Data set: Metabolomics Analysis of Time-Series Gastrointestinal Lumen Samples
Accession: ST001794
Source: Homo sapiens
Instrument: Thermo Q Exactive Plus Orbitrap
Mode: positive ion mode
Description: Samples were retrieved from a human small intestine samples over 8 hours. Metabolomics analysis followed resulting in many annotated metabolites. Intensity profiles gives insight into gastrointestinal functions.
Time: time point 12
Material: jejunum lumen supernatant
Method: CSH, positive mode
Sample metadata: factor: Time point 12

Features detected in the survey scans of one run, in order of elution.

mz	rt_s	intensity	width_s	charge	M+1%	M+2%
844.8013	673	1.3e5	4	-	-	-
214.1447	674	5.9e5	4	-	-	-
159.0273	674	1.4e5	10	-	-	-
196.1807	674	1.5e5	2	-	-	-
227.2073	678	1.7e5	12	-	-	-
215.1058	678	1.2e5	10	-	-	-
139.1235	678	8.1e5	37	-	-	-
156.1390	678	1.2e5	6	-	-	-
214.1001	680	1.0e6	37	-	-	-
225.2101	680	4.7e5	48	-	-	-
252.0468	680	2.3e5	10	-	-	-
422.3282	680	1.4e5	14	-	-	-
142.0044	680	4.7e5	41	-	-	-
214.0679	680	2.4e5	16	-	-	-
399.3963	680	1.5e5	14	-	-	-
214.1164	681	1.7e5	11	-	-	-
718.8548	681	1.4e5	10	-	-	-
472.9040	682	6.7e5	210	-	-	-
803.5471	682	3.4e5	10	-	-	-
304.2624	682	1.7e5	5	-	-	-
366.3746	682	1.6e5	8	-	-	-
548.4693	682	1.5e5	5	-	-	-
214.0340	682	7.9e5	16	-	-	-
320.2574	682	6.6e5	40	-	-	-
214.1509	682	5.1e5	6	-	-	-
449.3393	682	3.0e5	28	-	-	-
530.8627	682	2.7e5	107	-	-	-
430.2453	682	2.5e5	17	-	-	-
469.3309	682	1.3e5	10	-	-	-
734.8264	682	1.3e5	3	-	-	-
381.2997	682	1.3e5	3	-	-	-
590.8187	683	1.3e5	3	-	-	-
140.9977	683	1.3e5	6	-	-	-
214.1130	684	2.5e5	13	-	-	-
786.8427	684	1.6e5	12	-	-	-
294.9402	684	4.5e5	221	-	-	-
239.2256	685	3.8e5	26	-	-	-
218.9207	685	2.7e5	244	-	-	-
196.1599	685	1.6e5	7	-	-	-
198.1776	686	2.7e5	11	-	-	-
534.4539	686	2.1e5	6	-	-	-
352.2475	686	1.7e5	7	-	-	-
210.0592	686	1.7e5	3	-	-	-
321.2606	686	1.4e5	3	-	-	-
196.1810	686	1.7e5	12	-	-	-
281.2682	686	1.6e5	12	-	-	-
692.8377	687	2.2e5	36	-	-	-
213.2287	688	2.0e5	7	-	-	-
722.6842	688	9.1e5	4	1	71	-
540.8917	688	6.6e5	193	-	-	-
608.8793	688	5.7e5	123	-	-	-
1432.2897	688	4.7e5	5	1	119	74
352.8991	688	4.6e5	254	-	-	-
750.7153	688	3.2e5	4	1	65	-
436.3282	688	2.6e5	138	-	-	-
744.6164	688	2.3e5	5	-	-	-
194.1183	688	2.0e5	7	-	-	-
702.8663	688	2.0e5	17	-	-	-
566.8909	688	1.8e5	22	-	-	-
341.3179	688	1.6e5	6	-	-	-
1118.9214	688	1.4e5	4	-	-	-
362.9278	689	1.1e6	254	-	-	-
420.8866	689	6.1e5	266	-	-	-
214.9575	689	1.9e5	16	-	-	-
283.2837	689	1.4e5	3	-	-	-
214.1463	689	8.0e5	14	-	-	-
214.0370	689	3.7e5	2	-	-	-
498.9031	689	3.7e5	87	-	-	-
220.9353	690	1.9e5	8	-	-	-
160.0151	690	1.2e5	7	-	-	-
743.6136	691	4.0e5	7	-	-	-
490.8716	691	1.6e5	11	-	-	-
350.2556	691	1.4e5	10	-	-	-
447.9056	691	1.3e5	3	-	-	-
1117.9179	691	1.6e5	2	-	-	-
598.8505	692	3.3e5	136	-	-	-
258.1508	693	2.0e5	14	-	-	-
284.9115	693	1.4e5	6	-	-	-
676.8668	693	2.8e5	73	-	-	-
744.8542	693	2.0e5	27	-	-	-
624.8508	693	1.3e5	7	-	-	-
214.1146	695	1.5e5	3	-	-	-
217.1056	695	2.5e5	19	-	-	-
167.1549	695	1.7e5	3	-	-	-
214.1095	696	2.8e5	4	-	-	-
354.8961	696	1.7e5	15	-	-	-
410.8578	696	2.2e5	13	-	-	-
214.0321	696	8.0e5	15	-	-	-
488.8744	697	4.6e5	154	-	-	-
198.1776	698	2.7e5	5	-	-	-
466.8868	698	1.5e5	5	-	-	-
558.8593	698	1.4e5	2	-	-	-
214.1509	698	5.3e5	4	-	-	-
291.2442	698	1.4e5	9	-	-	-
880.8377	698	1.4e5	4	-	-	-
304.2623	699	2.0e5	9	-	-	-
478.8456	699	1.6e5	15	-	-	-
803.5470	700	3.5e5	13	-	-	-
702.8664	700	1.7e5	7	-	-	-
760.8258	700	1.7e5	4	-	-	-
469.3307	700	1.4e5	10	-	-	-
214.1017	700	9.6e5	3	-	-	-
211.1944	700	2.6e5	18	-	-	-
214.0366	700	4.8e5	5	-	-	-
214.0679	700	2.3e5	15	-	-	-
241.2231	700	1.7e5	4	-	-	-
180.1027	700	1.3e5	5	-	-	-
173.0792	701	2.1e5	12	-	-	-
252.0468	701	2.0e5	15	-	-	-
227.2074	701	1.5e5	12	-	-	-
336.2521	701	3.9e5	17	-	-	-
450.3595	701	2.7e5	66	-	-	-
804.5495	701	2.2e5	9	-	-	-
237.0768	701	2.0e5	15	-	-	-
352.2473	701	1.8e5	7	-	-	-
334.2366	701	1.7e5	11	-	-	-
626.3517	701	1.4e5	2	-	-	-
197.1682	701	1.2e5	46	-	-	-
214.1096	702	2.7e5	4	-	-	-
342.8701	702	1.3e5	9	-	-	-
196.1600	702	1.3e5	3	-	-	-
435.3235	703	8.5e5	119	-	-	-
196.1809	704	1.7e5	15	-	-	-
172.1339	704	1.2e5	6	-	-	-
1119.9340	704	1.9e5	4	1	73	-
158.0353	704	1.5e5	42	-	-	-
220.0518	705	1.6e5	7	-	-	-
214.1131	706	2.1e5	6	-	-	-
214.0748	706	5.7e5	30	-	-	-
215.1058	706	1.5e5	6	-	-	-
412.8548	706	1.3e5	4	-	-	-
465.3788	707	4.7e5	42	-	-	-
214.1165	707	1.5e5	5	-	-	-
216.9236	707	7.8e5	282	-	-	-
548.4695	707	1.5e5	5	-	-	-
285.2913	707	1.3e5	3	-	-	-
458.4219	707	1.2e5	4	-	-	-
214.1095	708	3.8e5	8	-	-	-
397.3804	708	3.0e5	12	-	-	-
214.1476	708	8.6e5	16	1	13	-
339.3464	708	1.8e5	6	-	-	-
196.1810	708	1.8e5	3	-	-	-
200.1927	708	1.7e5	15	-	-	-
159.0273	708	1.4e5	20	-	-	-
745.6289	709	3.7e5	12	-	-	-
244.2152	709	3.1e5	4	-	-	-
145.1017	709	2.6e5	4	-	-	-
750.7152	709	2.2e5	4	-	-	-
766.7469	709	2.0e5	4	-	-	-
150.0273	709	6.3e5	52	-	-	-
447.3485	709	6.2e5	54	-	-	-
809.7969	709	5.4e5	6	1	24	-
242.1218	709	3.8e5	57	-	-	-
121.0288	709	1.5e5	6	-	-	-
162.1364	709	1.5e5	4	-	-	-
241.1961	709	1.5e5	3	-	-	-
205.1959	710	3.1e5	4	-	-	-
707.6731	710	7.5e5	5	1	65	-
370.3838	710	5.4e5	3	-	-	-
371.3172	710	4.2e5	37	-	-	-
738.7102	710	3.1e5	3	-	-	-
725.0557	710	3.0e5	3	1	31	-
737.6987	710	2.8e5	3	-	-	-
724.3250	710	1.3e5	4	-	-	-
724.3579	710	1.2e5	4	-	-	-
159.0374	711	1.1e6	4	3	18	-
149.1330	711	9.9e5	3	-	-	-
203.1802	711	9.0e5	4	-	-	-
279.1602	711	8.4e5	52	1	15	-
287.2745	711	8.0e5	4	-	-	-
181.1765	711	8.0e5	4	2	14	-
219.2115	711	7.8e5	4	-	-	-
241.1745	711	6.7e5	54	-	-	-
229.1961	711	6.7e5	4	-	-	-
159.2604	711	6.3e5	4	-	-	-
259.2433	711	6.2e5	4	-	-	-
133.1016	711	6.2e5	3	-	-	-
181.4222	711	6.1e5	5	-	-	-
273.2587	711	6.0e5	4	-	-	-
247.2431	711	5.9e5	4	-	-	-
233.2274	711	5.7e5	3	-	-	-
189.1644	711	5.6e5	4	-	-	-
215.1802	711	5.6e5	3	-	-	-
780.7625	711	5.3e5	5	1	74	-
217.1958	711	5.2e5	3	-	-	-
313.2901	711	4.8e5	4	-	-	-
285.2587	711	4.7e5	3	-	-	-
236.1685	711	4.5e5	5	-	-	-
386.3803	711	4.2e5	4	-	-	-
181.4273	711	4.2e5	4	-	-	-
201.1645	711	4.1e5	3	-	-	-
358.0849	711	4.0e5	3	-	-	-
751.7117	711	4.0e5	4	-	-	-
159.1174	711	3.5e5	2	-	-	-
159.0416	711	3.4e5	4	-	-	-
163.1486	711	3.4e5	2	-	-	-
159.1531	711	3.3e5	4	-	-	-
357.8345	711	3.3e5	3	2	67	-
131.0860	711	2.9e5	4	-	-	-
128.0625	711	2.8e5	2	-	-	-
366.3747	711	2.8e5	9	-	-	-
301.2903	711	2.6e5	2	-	-	-
299.2743	711	2.1e5	3	-	-	-
159.2645	711	2.1e5	3	-	-	-
358.0979	711	1.8e5	4	-	-	-
357.8470	711	1.6e5	4	-	-	-
129.0702	711	1.4e5	4	-	-	-
140.9978	711	1.4e5	22	-	-	-
121.1016	711	1.4e5	3	-	-	-
173.1332	711	1.2e5	2	-	-	-
216.0800	711	1.5e5	3	-	-	-
261.2589	711	1.4e5	4	-	-	-
142.0043	712	4.5e5	8	-	-	-
808.7934	712	9.4e5	5	-	-	-
304.1825	712	4.2e5	4	-	-	-
350.2552	712	1.9e5	5	-	-	-
214.0714	712	3.8e5	8	-	-	-
746.6331	712	3.2e5	4	-	-	-
391.2562	713	2.2e5	6	-	-	-
214.0644	714	2.3e5	5	-	-	-
490.8719	714	1.9e5	2	-	-	-
180.1026	714	1.5e5	4	-	-	-
196.1808	714	1.5e5	3	-	-	-
356.9108	714	1.4e5	5	-	-	-
214.0309	715	7.1e5	5	1	9	-
448.3523	715	1.9e5	9	-	-	-
197.1682	715	1.3e5	9	-	-	-
744.8544	715	1.3e5	4	-	-	-
288.9233	715	2.2e5	11	-	-	-
666.8382	715	1.3e5	8	-	-	-
130.1538	715	1.2e5	5	-	-	-
435.3234	716	9.6e5	48	-	-	-
214.0346	716	8.5e5	12	1	8	-
214.1094	716	3.3e5	3	-	-	-
214.9575	717	2.0e5	5	-	-	-
213.2285	717	2.0e5	6	-	-	-
422.3280	717	1.9e5	14	-	-	-
803.5465	717	1.3e5	11	-	-	-
415.2740	717	3.5e5	11	-	-	-
908.8681	717	2.1e5	3	1	57	-
506.4221	717	1.5e5	2	-	-	-
732.6731	717	1.4e5	3	-	-	-
352.2474	717	1.4e5	6	-	-	-
743.6696	717	1.3e5	3	-	-	-
429.2418	717	4.4e5	11	-	-	-
608.8793	717	3.7e5	16	-	-	-
214.1130	717	2.6e5	8	-	-	-
214.1199	717	1.3e5	4	-	-	-
388.3435	717	1.2e5	5	-	-	-
218.1523	717	1.2e5	4	-	-	-
436.3278	718	2.9e5	19	-	-	-
495.4158	718	1.3e5	7	-	-	-
258.1508	718	1.2e5	5	-	-	-
320.2574	718	4.5e5	25	-	-	-
498.9032	718	2.7e5	13	-	-	-
214.1164	718	2.1e5	4	-	-	-
341.3178	718	1.8e5	6	-	-	-
676.8666	719	1.8e5	9	-	-	-
196.1597	719	1.6e5	5	-	-	-
1128.0708	719	1.2e5	1	-	-	-
187.0624	720	3.0e5	23	-	-	-
214.1504	720	6.5e5	5	-	-	-
224.2017	720	2.2e5	23	-	-	-
343.3334	720	2.0e5	20	-	-	-
215.1058	721	1.5e5	10	-	-	-
139.1235	721	1.0e6	33	-	-	-
130.1617	721	2.7e5	11	-	-	-
227.9561	721	1.2e5	14	-	-	-
214.1476	722	8.2e5	7	-	-	-
757.6861	722	1.5e5	3	-	-	-
369.3529	723	5.9e5	4	1	29	-
291.2442	723	2.3e5	15	-	-	-
692.8372	723	2.1e5	11	-	-	-
214.0613	723	2.0e5	4	-	-	-
214.1163	723	1.9e5	3	-	-	-
366.3745	723	1.8e5	16	-	-	-
682.8090	723	1.8e5	3	-	-	-
752.7307	723	1.7e5	3	-	-	-
200.0746	724	4.9e5	56	-	-	-
530.8627	724	2.2e5	17	-	-	-
549.4731	724	1.4e5	2	-	-	-
334.2366	724	1.3e5	17	-	-	-
159.0272	725	1.6e5	9	-	-	-
760.8280	725	2.4e5	4	1	54	-
217.1058	725	1.5e5	6	-	-	-
237.0767	725	2.0e5	19	-	-	-
151.0971	725	1.6e5	7	-	-	-
304.2625	726	2.1e5	3	-	-	-
210.0591	726	2.0e5	3	-	-	-
391.3158	726	1.9e5	5	-	-	-
478.4311	726	1.4e5	5	-	-	-
209.0816	726	1.4e5	7	-	-	-
342.3128	726	1.2e5	11	-	-	-
214.0680	726	2.5e5	14	-	-	-
214.1183	726	2.1e5	4	-	-	-
196.1810	726	1.8e5	12	-	-	-
215.1058	726	1.5e5	4	-	-	-
214.1446	727	5.1e5	2	-	-	-
481.4002	727	1.8e5	7	-	-	-
1196.1317	727	1.8e5	2	-	-	-
419.3172	727	1.7e5	5	-	-	-
481.2556	727	1.4e5	5	-	-	-
121.0289	727	1.4e5	4	-	-	-
344.8673	727	1.3e5	8	-	-	-
451.3627	727	1.3e5	6	-	-	-
180.1027	728	1.3e5	5	-	-	-
214.1508	728	6.7e5	5	-	-	-
339.3465	729	2.3e5	35	-	-	-
354.8961	729	2.0e5	9	-	-	-
159.0273	729	1.8e5	29	-	-	-
214.1239	729	1.3e5	3	-	-	-
252.0469	729	1.3e5	4	-	-	-
448.3520	730	1.6e5	11	-	-	-
588.8215	730	1.4e5	9	-	-	-
279.2332	730	1.2e5	10	-	-	-
214.1131	730	2.5e5	6	-	-	-
160.0151	730	1.7e5	7	-	-	-
214.0310	731	7.5e5	3	-	-	-
158.0199	731	1.5e5	4	-	-	-
252.2331	731	1.4e5	14	-	-	-
214.0644	732	2.2e5	5	-	-	-
278.2491	732	1.9e5	4	-	-	-
130.1539	732	1.3e5	4	-	-	-
142.0044	732	5.1e5	22	-	-	-
268.2281	732	1.6e5	4	-	-	-
443.4226	732	1.5e5	4	-	-	-
208.8920	732	1.4e5	1	-	-	-
256.2643	732	1.3e5	19	-	-	-
240.2290	732	1.2e5	13	-	-	-
241.2230	733	2.4e5	13	-	-	-
200.1928	733	1.7e5	12	-	-	-
425.4480	733	1.2e5	25	-	-	-
214.1471	733	9.1e5	25	-	-	-
312.2546	733	2.0e5	7	-	-	-
750.5602	733	1.4e5	2	-	-	-
213.2329	733	1.3e5	4	-	-	-
188.0546	733	5.1e5	46	-	-	-
298.2753	733	3.6e5	48	-	-	-
206.8947	734	1.4e5	6	-	-	-
214.0680	734	2.0e5	4	-	-	-
140.9978	734	1.3e5	4	-	-	-
506.4223	735	1.7e5	8	-	-	-
466.3814	735	1.3e5	3	-	-	-
297.2915	735	3.9e5	52	1	14	-
198.1776	735	3.0e5	35	-	-	-
548.4694	735	2.9e5	13	-	-	-
285.2911	735	1.5e5	2	-	-	-
292.2279	735	1.3e5	6	-	-	-
214.1507	736	6.8e5	10	-	-	-
283.2838	736	3.4e5	28	-	-	-
215.1058	736	1.5e5	6	-	-	-
214.0714	736	3.4e5	30	-	-	-
233.1229	736	1.3e5	5	-	-	-
256.0473	737	1.7e5	4	-	-	-
287.1799	737	1.5e5	4	-	-	-
472.4379	737	1.4e5	21	-	-	-
401.3753	737	2.3e5	36	-	-	-
315.2113	738	5.7e5	40	-	-	-
227.2074	738	3.4e5	38	-	-	-
281.2682	738	2.8e5	35	-	-	-
398.3837	738	1.7e5	6	-	-	-
214.0333	738	9.2e5	10	1	13	-
494.4132	738	8.6e5	50	-	-	-
214.1440	738	4.5e5	8	-	-	-
130.1321	738	1.4e5	14	-	-	-
478.4310	738	1.3e5	9	-	-	-
232.1149	738	1.2e5	10	-	-	-
338.3431	739	9.4e5	55	-	-	-
239.2257	739	6.6e5	42	-	-	-
195.1865	739	3.4e5	40	-	-	-
254.2489	739	1.9e5	10	-	-	-
391.3158	739	1.9e5	11	-	-	-
304.0605	739	1.4e5	4	-	-	-
515.4261	739	1.4e5	7	-	-	-
214.0748	740	6.3e5	54	-	-	-
212.0753	740	4.5e5	55	-	-	-
399.3962	740	3.9e5	36	1	28	-
412.8548	740	2.3e5	8	-	-	-
214.1168	740	1.9e5	12	-	-	-
157.9910	740	1.3e5	14	-	-	-
383.3325	740	1.2e5	2	-	-	-
367.3371	741	2.4e5	2	-	-	-
181.1705	741	2.1e5	21	-	-	-
152.1440	741	1.2e5	3	-	-	-
130.1863	741	1.2e5	18	-	-	-
209.0816	742	1.4e5	2	-	-	-
400.8292	742	1.2e5	6	-	-	-
294.2441	742	3.2e5	46	-	-	-
214.0644	742	2.9e5	3	-	-	-
458.4223	742	2.0e5	2	-	-	-
391.2561	742	1.7e5	31	-	-	-
130.1537	742	1.5e5	13	-	-	-
142.0044	743	5.1e5	24	-	-	-
167.0347	743	2.0e5	18	-	-	-
282.2230	743	1.2e5	8	-	-	-
1027.9829	743	1.1e6	2	1	89	43
659.6367	743	1.0e6	2	1	47	-
310.2390	743	2.1e5	5	-	-	-
1072.0222	743	2.0e5	2	-	-	-
284.2788	743	1.3e5	5	-	-	-
